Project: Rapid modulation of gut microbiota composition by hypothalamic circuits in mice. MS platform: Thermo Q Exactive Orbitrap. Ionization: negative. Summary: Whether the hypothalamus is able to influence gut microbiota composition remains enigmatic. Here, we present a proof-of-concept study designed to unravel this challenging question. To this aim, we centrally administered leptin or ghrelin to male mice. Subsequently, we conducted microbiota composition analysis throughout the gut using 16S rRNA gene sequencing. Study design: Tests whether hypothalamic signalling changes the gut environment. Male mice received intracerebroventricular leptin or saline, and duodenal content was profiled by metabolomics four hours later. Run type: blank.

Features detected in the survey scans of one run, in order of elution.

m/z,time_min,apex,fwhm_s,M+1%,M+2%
265.912,28.06,5.9e4,153,-,-
179.058,28.06,3.5e4,67,-,-
127.053,28.06,2.5e4,35,-,-
320.842,28.11,7.0e4,80,-,-
187.873,28.16,4.6e4,57,-,-
117.057,28.16,3.3e4,35,-,-
127.871,28.16,3.3e4,35,-,-
162.032,28.16,3.3e4,29,-,-
245.903,28.16,3.3e4,22,-,-
138.861,28.16,3.2e4,26,-,-
434.835,28.16,2.7e4,22,-,-
322.839,28.21,6.7e4,124,-,-
201.984,28.21,4.0e4,29,-,-
239.859,28.21,3.5e4,64,-,-
132.031,28.21,3.3e4,32,-,-
171.067,28.21,3.1e4,57,-,-
220.927,28.27,7.7e4,99,-,-
219.846,28.27,7.6e4,121,-,-
210.932,28.27,6.7e4,176,-,-
316.910,28.27,6.1e4,185,-,-
256.822,28.27,6.0e4,112,-,-
222.830,28.27,5.9e4,73,-,-
280.854,28.27,4.9e4,80,-,-
261.813,28.27,4.6e4,67,-,-
282.841,28.27,4.3e4,32,-,-
156.068,28.27,4.0e4,38,-,-
336.816,28.27,3.6e4,70,-,-
253.835,28.27,3.1e4,35,-,-
188.934,28.27,2.9e4,19,-,-
375.276,28.27,2.9e4,76,-,-
173.083,28.27,2.5e4,19,-,-
264.880,28.32,1.0e5,159,-,-
278.857,28.32,6.8e4,64,-,-
204.933,28.32,6.5e4,73,-,-
253.827,28.32,5.3e4,45,-,-
295.820,28.32,4.2e4,92,-,-
433.847,28.32,3.6e4,70,-,-
279.961,28.32,3.6e4,105,-,-
63.993,28.37,1.2e5,153,-,-
291.899,28.37,1.0e5,185,-,-
349.858,28.37,8.4e4,137,-,-
159.846,28.37,7.9e4,45,-,-
112.991,28.37,6.4e4,51,-,-
229.938,28.37,5.8e4,86,-,-
258.819,28.37,5.6e4,96,-,-
348.869,28.37,5.4e4,64,-,-
181.948,28.37,5.3e4,77,-,-
307.873,28.37,4.8e4,124,-,-
155.875,28.37,4.2e4,80,-,-
403.307,28.37,3.1e4,16,-,-
161.844,28.43,1.5e5,252,-,-
91.029,28.43,1.2e5,35,-,-
249.922,28.43,1.2e5,105,-,-
216.881,28.43,1.2e5,60,-,-
130.931,28.43,9.7e4,358,-,-
183.005,28.43,8.4e4,26,-,-
158.058,28.43,3.2e4,86,-,-
467.301,28.43,3.1e4,25,-,-
233.930,28.43,2.9e4,26,-,-
90.990,28.48,6.0e4,32,-,-
246.927,28.48,5.5e4,147,-,-
244.985,28.48,2.4e4,25,-,-
91.019,28.53,5.1e4,137,-,-
288.914,28.53,3.3e4,48,-,-
237.861,28.59,7.1e4,247,-,-
450.286,28.59,4.1e4,83,-,-
177.914,28.59,3.6e4,137,-,-
233.948,28.59,3.5e4,54,-,-
155.047,28.59,2.3e4,29,-,-
293.823,28.59,2.1e4,16,-,-
151.027,28.64,1.5e5,388,-,-
183.001,28.64,9.6e4,16,-,-
182.976,28.64,7.6e4,19,-,-
221.843,28.64,5.2e4,112,-,-
201.802,28.64,4.8e4,38,-,-
137.000,28.64,4.7e4,105,-,-
146.976,28.64,4.0e4,29,-,-
210.843,28.64,2.6e4,32,-,-
266.932,28.64,2.1e4,38,-,-
183.005,28.69,8.8e4,29,-,-
236.954,28.69,3.3e4,45,-,-
132.031,28.69,3.1e4,80,-,-
217.992,28.69,3.1e4,32,-,-
124.042,28.69,2.3e4,41,-,-
129.032,28.75,4.6e4,124,-,-
119.950,28.75,4.4e4,13,-,-
191.863,28.75,3.4e4,29,-,-
121.953,28.75,3.3e4,51,-,-
262.937,28.80,5.4e4,89,-,-
161.915,28.80,3.7e4,67,-,-
180.925,28.80,3.1e4,29,-,-
250.920,28.80,3.0e4,19,-,-
140.987,28.85,1.5e5,48,-,-
146.973,28.85,1.2e5,89,-,-
144.031,28.85,3.9e4,115,-,-
91.019,28.85,3.0e4,25,-,-
187.942,28.90,9.1e4,118,-,-
117.930,28.90,4.8e4,22,-,-
224.828,28.90,3.6e4,22,-,-
459.857,28.90,3.0e4,35,-,-
134.051,28.90,2.4e4,19,-,-
247.989,28.96,2.8e4,70,-,-
144.047,28.96,2.8e4,64,-,-
118.024,28.96,2.5e4,29,-,-
161.011,29.01,3.9e4,25,-,-
155.047,29.01,3.8e4,16,-,-
200.032,29.01,2.7e4,19,-,-
239.859,29.01,2.5e4,25,-,-
117.057,29.01,2.4e4,16,-,-
272.912,29.01,2.1e4,25,-,-
62.985,29.12,5.6e4,140,-,-
181.901,29.12,5.5e4,150,-,-
136.911,29.12,4.2e4,41,-,-
171.067,29.12,3.4e4,32,-,-
295.228,29.12,2.9e4,64,-,-
356.942,29.12,2.7e4,22,-,-
82.030,29.17,2.4e4,41,-,-
273.076,29.17,2.3e4,29,-,-
185.896,29.22,2.7e4,25,-,-
188.011,29.22,2.6e4,41,-,-
467.301,29.22,2.4e4,25,-,-
130.088,29.28,3.1e4,29,-,-
245.947,29.28,2.9e4,29,-,-
189.042,29.28,2.4e4,29,-,-
124.009,29.33,5.8e4,29,-,-
514.283,29.33,5.5e4,16,-,-
146.962,29.38,8.4e4,35,-,-
350.126,29.38,3.0e4,87,-,-
293.177,29.38,2.7e4,70,-,-
191.108,29.38,2.6e4,60,-,-
226.997,29.38,2.5e4,13,-,-
229.013,29.44,5.7e4,80,-,-
183.057,29.44,4.6e4,61,-,-
91.023,29.44,4.1e4,45,-,-
154.000,29.44,2.4e4,32,-,-
84.010,29.49,7.3e4,105,-,-
137.000,29.49,5.3e4,19,-,-
339.927,29.49,3.7e4,140,-,-
293.823,29.54,2.8e4,26,-,-
183.019,29.54,2.6e4,61,-,-
61.990,29.59,4.9e4,29,-,-
90.988,29.59,3.5e4,77,-,-
120.929,29.59,2.4e4,45,-,-
182.972,29.65,3.7e4,45,-,-
140.987,29.75,1.1e5,22,-,-
258.943,29.75,2.4e4,26,-,-
183.005,29.81,9.5e4,19,-,-
112.983,29.81,5.7e4,42,-,-
136.993,29.81,4.0e4,112,-,-
112.897,29.81,3.6e4,45,-,-
228.903,29.81,3.5e4,90,-,-
138.032,29.86,7.5e4,115,-,-
182.924,29.86,6.4e4,67,-,-
137.000,29.86,4.1e4,29,-,-
450.286,29.86,3.6e4,61,-,-
113.026,29.86,3.1e4,35,-,-
295.820,29.86,2.3e4,22,-,-
137.012,29.86,1.6e4,26,-,-
253.827,29.92,2.4e4,26,-,-
172.099,29.92,2.0e4,38,-,-
146.973,29.97,6.5e4,84,-,-
263.891,29.97,3.0e4,83,-,-
208.846,29.97,2.3e4,48,-,-
187.109,29.97,1.7e4,19,-,-
125.000,30.02,6.0e4,64,-,-
158.058,30.02,2.6e4,81,-,-
197.044,30.02,2.5e4,38,-,-
311.794,30.02,2.3e4,32,-,-
201.998,30.02,1.9e4,39,-,-
172.959,30.02,1.8e4,23,-,-
183.055,30.08,6.3e4,128,-,-
182.975,30.08,6.2e4,67,-,-
118.024,30.08,3.9e4,58,-,-
251.838,30.13,3.5e4,196,-,-
167.047,30.13,3.0e4,139,-,-
348.869,30.13,2.3e4,26,-,-
132.987,30.13,1.9e4,35,-,-
115.922,30.18,3.4e4,80,-,-
129.938,30.18,3.1e4,32,-,-
62.992,30.18,2.7e4,22,-,-
174.042,30.24,2.9e4,122,-,-
189.078,30.24,2.8e4,29,-,-
128.931,30.24,1.9e4,91,-,-
119.036,30.29,2.6e4,68,-,-
144.047,30.29,2.4e4,23,-,-
148.017,30.29,2.0e4,29,-,-
117.057,30.29,1.6e4,29,-,-
149.989,30.34,4.2e4,70,-,-
336.816,30.34,2.3e4,65,-,-
112.983,30.40,5.9e4,51,-,-
140.011,30.40,5.8e4,87,-,-
98.908,30.40,2.7e4,48,-,-
322.839,30.40,2.3e4,65,-,-
273.076,30.40,2.2e4,29,-,-
159.846,30.40,2.0e4,22,-,-
382.131,30.40,1.9e4,16,-,-
112.992,30.45,6.0e4,13,-,-
137.000,30.45,4.9e4,26,-,-
210.843,30.45,3.2e4,64,-,-
200.932,30.50,3.4e4,71,-,-
